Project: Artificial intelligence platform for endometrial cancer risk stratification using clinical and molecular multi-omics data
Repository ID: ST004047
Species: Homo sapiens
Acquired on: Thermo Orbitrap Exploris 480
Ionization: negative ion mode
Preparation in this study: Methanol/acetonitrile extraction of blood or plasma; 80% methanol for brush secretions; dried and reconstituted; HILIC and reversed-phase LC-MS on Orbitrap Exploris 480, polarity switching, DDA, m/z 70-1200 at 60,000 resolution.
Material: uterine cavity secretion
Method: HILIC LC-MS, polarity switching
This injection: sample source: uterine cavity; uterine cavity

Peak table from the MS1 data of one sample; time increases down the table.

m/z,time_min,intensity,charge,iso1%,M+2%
328.059,7.09,2.9e5,-,-,-
306.076,7.09,2.8e5,-,-,-
338.049,7.09,2.4e5,-,-,-
607.086,7.10,2.4e6,1,23,9
650.038,7.10,2.3e6,1,18,6
281.058,7.10,1.6e6,2,19,-
585.106,7.10,1.6e6,1,25,11
302.534,7.10,1.6e6,2,21,-
710.059,7.10,6.7e5,1,30,-
814.044,7.10,4.7e5,1,33,-
224.068,7.10,3.6e5,-,-,-
158.939,7.10,3.3e5,-,-,-
494.047,7.10,2.5e5,-,-,-
896.047,7.10,2.5e5,-,-,-
563.123,7.11,2.8e6,1,21,13
282.038,7.11,8.6e5,-,-,-
542.983,7.11,4.7e5,-,-,-
192.988,7.12,1.1e6,-,-,-
286.974,7.12,4.7e5,-,-,-
274.991,7.12,3.5e5,-,-,-
313.524,7.12,3.3e5,-,-,-
434.948,7.12,2.5e5,-,-,-
296.973,7.13,2.1e6,-,-,-
173.009,7.14,3.8e5,-,-,-
129.019,7.15,5.1e5,-,-,-
214.970,7.15,4.5e5,-,-,-
624.985,7.16,2.9e5,-,-,-
110.985,7.20,2.9e6,-,-,-
285.073,7.20,1.4e6,1,13,-
303.083,7.20,1.1e6,1,13,-
325.065,7.20,1.0e6,-,-,-
603.313,7.20,8.2e5,2,69,-
347.047,7.20,6.9e5,-,-,-
124.007,7.20,5.5e5,-,-,-
428.059,7.20,4.6e5,-,-,-
429.050,7.20,3.6e5,-,-,-
614.304,7.20,3.6e5,2,68,-
165.005,7.20,3.5e5,-,-,-
450.041,7.21,3.4e5,-,-,-
347.060,7.21,3.3e5,-,-,-
368.038,7.23,3.1e5,-,-,-
346.056,7.24,3.0e6,-,-,-
99.006,7.24,2.6e6,-,-,-
296.086,7.24,1.1e6,1,14,-
321.130,7.24,4.2e5,-,-,-
117.929,7.24,4.0e5,-,-,-
204.971,7.24,3.5e5,-,-,-
378.089,7.24,3.0e5,-,-,-
274.105,7.25,1.4e6,1,12,-
307.115,7.25,1.1e6,1,14,-
215.033,7.25,4.1e5,-,-,-
311.050,7.25,3.7e5,-,-,-
171.006,7.25,3.0e5,-,-,-
613.140,7.26,1.1e6,1,27,-
322.045,7.26,9.6e5,1,15,-
635.122,7.26,7.5e5,1,26,-
271.057,7.26,4.3e5,-,-,-
289.068,7.26,2.9e5,-,-,-
587.030,7.29,1.4e6,1,17,6
609.012,7.29,4.1e5,1,24,-
621.085,7.29,3.0e5,-,-,-
565.048,7.30,2.5e6,1,20,5
75.009,7.30,1.1e6,-,-,-
241.012,7.30,3.9e5,-,-,-
691.015,7.30,2.8e5,-,-,-
103.040,7.31,1.2e6,-,-,-
774.822,7.31,1.2e6,2,73,-
74.025,7.31,7.9e5,-,-,-
785.813,7.31,5.8e5,2,57,-
262.955,7.31,2.4e5,-,-,-
333.059,7.32,3.5e6,1,11,3
326.043,7.32,2.4e5,-,-,-
566.123,7.33,3.6e6,1,25,10
588.105,7.33,1.6e6,1,24,11
610.087,7.33,1.2e6,1,26,15
323.029,7.33,1.0e6,-,-,-
632.069,7.33,2.9e5,1,28,-
227.067,7.33,2.6e5,-,-,-
126.905,7.34,3.3e6,-,-,-
124.007,7.34,2.6e6,-,-,-
215.033,7.34,1.3e6,-,-,-
128.035,7.34,7.6e5,-,-,-
293.549,7.34,4.9e5,2,26,-
116.973,7.34,3.9e5,-,-,-
244.083,7.34,3.0e5,-,-,-
545.172,7.34,2.6e5,1,33,-
298.070,7.34,2.5e5,-,-,-
282.558,7.35,1.3e6,2,27,-
138.980,7.35,3.7e5,-,-,-
232.011,7.35,3.5e5,-,-,-
229.012,7.35,2.7e5,-,-,-
453.076,7.35,2.5e5,-,-,-
306.076,7.35,2.5e5,-,-,-
673.803,7.38,3.1e5,2,59,-
540.054,7.39,3.0e6,1,17,5
562.036,7.39,1.1e6,1,22,-
662.102,7.39,3.2e5,-,-,-
644.039,7.39,3.0e5,-,-,-
300.049,7.40,2.8e6,1,9,-
376.043,7.40,3.6e5,-,-,-
382.052,7.40,3.0e5,-,-,-
354.061,7.41,9.6e5,1,12,-
126.905,7.43,3.0e6,-,-,-
124.007,7.43,2.0e6,-,-,-
726.194,7.45,3.8e5,-,-,-
75.009,7.47,9.4e5,-,-,-
138.971,7.48,3.6e5,-,-,-
383.120,7.49,5.7e5,1,21,-
146.966,7.49,5.4e5,-,-,-
141.011,7.50,3.3e5,-,-,-
610.166,7.54,2.1e6,1,23,8
445.053,7.54,1.0e6,1,14,-
73.030,7.54,6.4e5,-,-,-
334.126,7.54,5.4e5,-,-,-
428.027,7.54,5.2e5,-,-,-
467.035,7.54,2.6e5,-,-,-
297.070,7.54,2.4e5,-,-,-
482.102,7.57,1.6e6,1,20,11
275.089,7.57,7.9e5,1,11,-
504.084,7.57,4.8e5,1,24,-
526.066,7.57,3.9e5,1,19,-
426.022,7.58,1.5e6,-,-,-
75.009,7.58,9.8e5,-,-,-
448.004,7.58,4.4e5,1,15,-
345.579,7.61,2.5e5,2,43,-
731.317,7.62,4.8e5,2,83,-
154.975,7.62,3.1e5,-,-,-
322.045,7.63,2.5e5,-,-,-
78.959,7.65,2.8e6,-,-,-
103.040,7.66,1.4e6,-,-,-
777.827,7.66,3.5e5,2,87,-
766.835,7.67,1.6e6,2,73,-
74.025,7.67,8.1e5,-,-,-
175.025,7.67,4.0e5,-,-,-
304.553,7.67,3.8e5,-,-,-
110.025,7.68,9.8e5,-,-,-
78.959,7.69,2.9e6,-,-,-
610.113,7.69,5.9e5,1,27,-
402.995,7.69,5.3e5,-,-,-
110.025,7.70,3.1e6,1,6,-
386.008,7.70,1.8e6,1,13,-
195.906,7.70,8.3e5,1,8,-
579.027,7.70,8.1e5,1,21,-
111.009,7.70,4.1e5,-,-,-
172.062,7.70,3.8e5,-,-,-
380.000,7.70,3.8e5,-,-,-
632.017,7.70,3.6e5,-,-,-
315.041,7.70,3.4e5,1,27,-
707.077,7.70,3.3e5,1,31,-
346.016,7.70,2.8e5,-,-,-
729.060,7.70,2.5e5,1,32,-
601.009,7.70,2.4e5,-,-,-
663.114,7.70,2.4e5,-,-,-
196.904,7.70,2.4e5,-,-,-
462.003,7.70,2.4e5,-,-,-
364.026,7.71,3.0e6,1,14,3
284.041,7.71,1.8e6,1,12,-
128.035,7.71,1.6e6,1,7,-
196.061,7.71,1.1e6,1,8,-
216.051,7.71,8.3e5,1,9,-
134.895,7.71,4.5e5,-,-,-
229.012,7.71,3.7e5,-,-,-
483.985,7.71,3.6e5,-,-,-
238.033,7.71,3.2e5,-,-,-
119.976,7.71,2.7e5,-,-,-
401.982,7.71,2.6e5,-,-,-
243.062,7.71,2.6e5,-,-,-
262.093,7.71,2.4e5,-,-,-
124.007,7.72,1.9e6,-,-,-
468.011,7.72,1.1e6,1,9,-
550.014,7.72,6.6e5,-,-,-
146.046,7.72,5.8e5,-,-,-
358.018,7.72,5.7e5,-,-,-
685.096,7.72,3.9e5,1,30,-
192.911,7.72,2.4e5,-,-,-
75.009,7.73,1.1e6,-,-,-
272.883,7.73,5.7e5,-,-,-
285.132,7.73,5.2e5,-,-,-
604.069,7.75,3.0e5,-,-,-
441.033,7.77,3.5e5,-,-,-
282.958,7.78,5.9e5,-,-,-
178.973,7.78,3.9e5,-,-,-
364.961,7.78,3.7e5,-,-,-
426.162,7.78,2.9e5,1,25,-
446.964,7.78,2.5e5,-,-,-
318.083,7.78,2.4e5,-,-,-
101.024,7.80,5.4e5,-,-,-
505.989,7.82,1.5e6,1,12,4
527.970,7.82,4.6e5,1,48,-
497.066,7.82,3.6e5,1,22,-
577.162,7.82,2.5e5,-,-,-
539.138,7.83,2.7e6,1,22,33
126.905,7.83,1.9e6,-,-,-
631.074,7.83,4.5e5,-,-,-
563.183,7.83,4.0e5,1,26,-
487.105,7.83,3.5e5,-,-,-
569.107,7.83,3.4e5,1,27,-
628.176,7.83,3.1e5,-,-,-
855.850,7.83,2.7e5,-,-,-
143.035,7.83,2.4e5,-,-,-
96.970,7.85,3.3e6,-,-,-
221.067,7.85,2.1e6,1,9,-
465.123,7.85,1.3e6,1,18,-
503.162,7.85,1.3e6,1,22,6
73.030,7.85,8.5e5,-,-,-
341.109,7.85,8.4e5,1,15,-
425.130,7.85,7.5e5,1,21,-
405.101,7.85,4.0e5,1,20,-
353.004,7.85,3.4e5,-,-,-
547.126,7.85,3.1e5,1,27,-
639.199,7.85,2.7e5,1,31,-
651.111,7.85,2.6e5,-,-,-
585.165,7.85,2.5e5,-,-,-
101.024,7.86,6.2e5,-,-,-
583.088,7.86,5.8e5,1,18,95
658.231,7.87,8.3e5,1,27,7
259.022,7.88,6.3e5,-,-,-
882.869,7.88,4.7e5,-,-,-
290.555,7.88,4.5e5,2,27,-
819.873,7.88,4.4e5,1,24,-
601.139,7.88,3.6e5,1,25,-
582.118,7.89,1.1e6,1,22,10
447.063,7.89,5.6e5,1,18,-
604.100,7.89,3.1e5,1,24,-
425.081,7.90,2.3e6,1,15,8
103.040,7.91,1.5e6,-,-,-
75.009,7.91,1.1e6,-,-,-
644.181,7.91,6.4e5,-,-,-
490.006,7.92,3.6e5,-,-,-
307.151,7.92,2.6e5,-,-,-
212.093,7.94,2.9e5,-,-,-
75.009,7.95,1.1e6,-,-,-
326.000,7.98,9.9e5,-,-,-
572.009,7.99,2.7e5,-,-,-
75.009,8.01,1.1e6,-,-,-
73.030,8.03,6.3e5,-,-,-
408.003,8.03,5.5e5,1,11,-
503.973,8.03,4.1e5,1,17,-
243.997,8.03,2.7e5,-,-,-
236.953,8.04,3.5e5,-,-,-
303.013,8.05,3.8e5,-,-,-
385.938,8.05,2.4e5,-,-,-
385.606,8.06,7.0e5,2,26,-
259.971,8.06,2.9e5,-,-,-
124.007,8.07,2.1e6,-,-,-
222.015,8.07,1.2e6,-,-,-
298.070,8.07,6.1e5,-,-,-
116.973,8.07,5.0e5,-,-,-
390.006,8.07,4.3e5,-,-,-
172.991,8.07,3.8e5,-,-,-
187.007,8.07,3.6e5,-,-,-
79.957,8.07,2.7e5,-,-,-
772.219,8.09,4.7e5,1,37,-
346.977,8.09,2.6e5,-,-,-
73.030,8.11,6.4e5,-,-,-
428.980,8.11,2.6e5,-,-,-
806.819,8.16,2.9e5,2,74,-
103.040,8.17,1.4e6,-,-,-
75.009,8.18,1.2e6,-,-,-
74.025,8.18,8.1e5,-,-,-
345.232,8.19,9.8e5,-,-,-
554.123,8.19,6.8e5,1,21,-
369.276,8.19,6.2e5,-,-,-
309.255,8.19,3.5e5,-,-,-
347.228,8.19,3.4e5,-,-,-
274.141,8.21,3.9e5,-,-,-
633.127,8.23,1.8e6,1,26,13
136.965,8.23,1.2e6,-,-,-
272.089,8.23,3.9e5,-,-,-
655.109,8.24,9.6e5,1,24,12
855.849,8.24,8.2e5,1,21,35
73.030,8.24,6.4e5,-,-,-
677.091,8.24,6.2e5,1,20,-
146.046,8.24,5.4e5,-,-,-
267.074,8.24,4.7e5,-,-,-
279.039,8.24,4.3e5,-,-,-
306.067,8.24,4.2e5,2,36,-
286.060,8.24,3.1e5,-,-,-
172.991,8.24,2.7e5,-,-,-
244.083,8.24,2.7e5,-,-,-
124.007,8.25,2.5e6,-,-,-
215.033,8.25,1.0e6,-,-,-
298.070,8.25,6.1e5,1,14,32
345.232,8.25,5.4e5,1,18,36
152.002,8.25,4.7e5,-,-,-
390.006,8.25,3.7e5,-,-,-
145.062,8.25,3.5e5,-,-,-
187.007,8.25,3.2e5,-,-,-
243.062,8.25,3.1e5,-,-,-
217.030,8.25,3.0e5,-,-,-
114.056,8.25,2.8e5,-,-,-
134.895,8.26,1.1e6,-,-,-
119.976,8.26,5.2e5,-,-,-
92.928,8.26,4.9e5,-,-,-
94.925,8.26,3.2e5,-,-,-
248.973,8.26,2.8e5,-,-,-
237.125,8.26,2.5e5,-,-,-
88.040,8.28,6.5e5,-,-,-
112.052,8.28,4.5e5,-,-,-
116.973,8.29,5.4e5,-,-,-
87.009,8.29,4.1e5,-,-,-
136.892,8.29,3.4e5,-,-,-
75.009,8.35,1.2e6,-,-,-
112.052,8.35,4.3e5,-,-,-
128.035,8.36,6.4e5,-,-,-
302.065,8.38,4.9e5,-,-,-
369.590,8.38,2.7e5,-,-,-
168.043,8.40,2.1e6,1,6,-
124.007,8.40,9.9e5,-,-,-
242.080,8.41,1.2e6,-,-,-
326.197,8.44,4.2e5,-,-,-
665.215,8.49,2.9e6,1,27,7
545.173,8.49,2.3e6,1,23,5
383.120,8.49,1.5e6,1,16,3
587.183,8.49,8.3e5,1,26,-
701.191,8.49,5.2e5,1,28,32
221.067,8.49,4.6e5,-,-,-
503.162,8.49,4.1e5,-,-,-
627.175,8.49,4.0e5,1,26,-
806.234,8.49,3.4e5,1,47,-
567.154,8.49,3.3e5,1,19,-
649.157,8.49,2.6e5,1,26,-
763.191,8.50,6.0e5,1,27,-
350.109,8.50,5.4e5,1,18,-
747.218,8.50,3.1e5,1,31,-
96.970,8.51,3.6e6,-,-,-
728.210,8.51,1.4e6,1,26,7
288.073,8.51,5.8e5,1,11,-
290.088,8.51,2.4e5,-,-,-
116.929,8.56,1.6e6,-,-,-
286.060,8.62,3.8e5,-,-,-
324.182,8.62,2.8e5,-,-,-
74.025,8.68,8.2e5,-,-,-
283.130,8.70,7.1e5,-,-,-
827.268,8.75,5.5e5,1,37,14
103.040,8.76,2.1e6,-,-,-
75.009,8.76,1.3e6,-,-,-
102.020,8.76,5.0e5,-,-,-
73.030,8.80,5.9e5,-,-,-
74.025,8.83,8.5e5,-,-,-
343.995,8.86,9.6e5,1,12,-
625.186,8.87,3.5e5,1,25,-
75.009,8.89,1.1e6,-,-,-
989.319,8.90,2.8e5,1,47,-
141.017,8.91,3.4e6,-,-,-
78.959,8.91,1.9e6,-,-,-
111.009,8.94,4.4e5,-,-,-
116.072,8.95,4.2e5,-,-,-
191.020,8.98,2.6e6,1,7,2
291.083,9.00,6.2e5,-,-,-
215.067,9.00,3.5e5,1,12,-
174.947,9.00,2.7e5,-,-,-
111.009,9.03,3.8e5,-,-,-
87.009,9.05,3.3e5,-,-,-
290.088,9.06,4.0e5,1,9,15
74.025,9.07,9.7e5,-,-,-
73.030,9.07,5.7e5,-,-,-
116.072,9.07,4.9e5,1,8,-
109.041,9.07,3.2e5,-,-,-
75.009,9.11,1.4e6,-,-,-
131.083,9.11,9.2e5,1,8,-
124.040,9.11,5.1e5,-,-,-
255.108,9.11,3.9e5,1,10,-
124.007,9.11,2.4e5,-,-,-
103.040,9.12,2.3e6,-,-,-
173.104,9.12,1.9e6,1,7,-
116.929,9.12,1.1e6,-,-,-
140.035,9.12,2.9e5,-,-,-
145.098,9.13,1.6e6,-,-,-
75.009,9.15,1.4e6,-,-,-
78.959,9.15,1.4e6,-,-,-
101.024,9.18,3.1e5,-,-,-
96.970,9.21,1.6e6,-,-,-
87.009,9.21,3.7e5,-,-,-
227.101,9.22,6.0e5,-,-,-
313.186,9.22,2.9e5,1,16,-
124.007,9.22,2.4e5,-,-,-
141.017,9.23,3.0e6,-,-,-
326.198,9.23,4.1e5,-,-,-
175.072,9.23,2.6e5,-,-,-
73.030,9.24,5.9e5,-,-,-
327.181,9.26,2.8e6,-,-,-
78.919,9.28,4.9e5,-,-,-
74.025,9.33,9.9e5,-,-,-
90.028,9.33,6.6e5,-,-,-
88.040,9.33,5.8e5,-,-,-
116.072,9.33,5.4e5,-,-,-
112.052,9.33,4.6e5,-,-,-
87.009,9.33,3.8e5,-,-,-
154.062,9.35,4.1e5,-,-,-
78.919,9.36,6.5e5,-,-,-
310.174,9.36,3.3e5,-,-,-
308.187,9.36,3.1e5,-,-,-
285.989,9.37,6.9e5,-,-,-
133.014,9.39,1.5e6,-,-,-
96.970,9.39,1.5e6,-,-,-
80.917,9.39,7.6e5,-,-,-
75.009,9.41,1.4e6,-,-,-
124.007,9.42,3.3e5,-,-,-
309.171,9.44,1.7e6,-,-,-
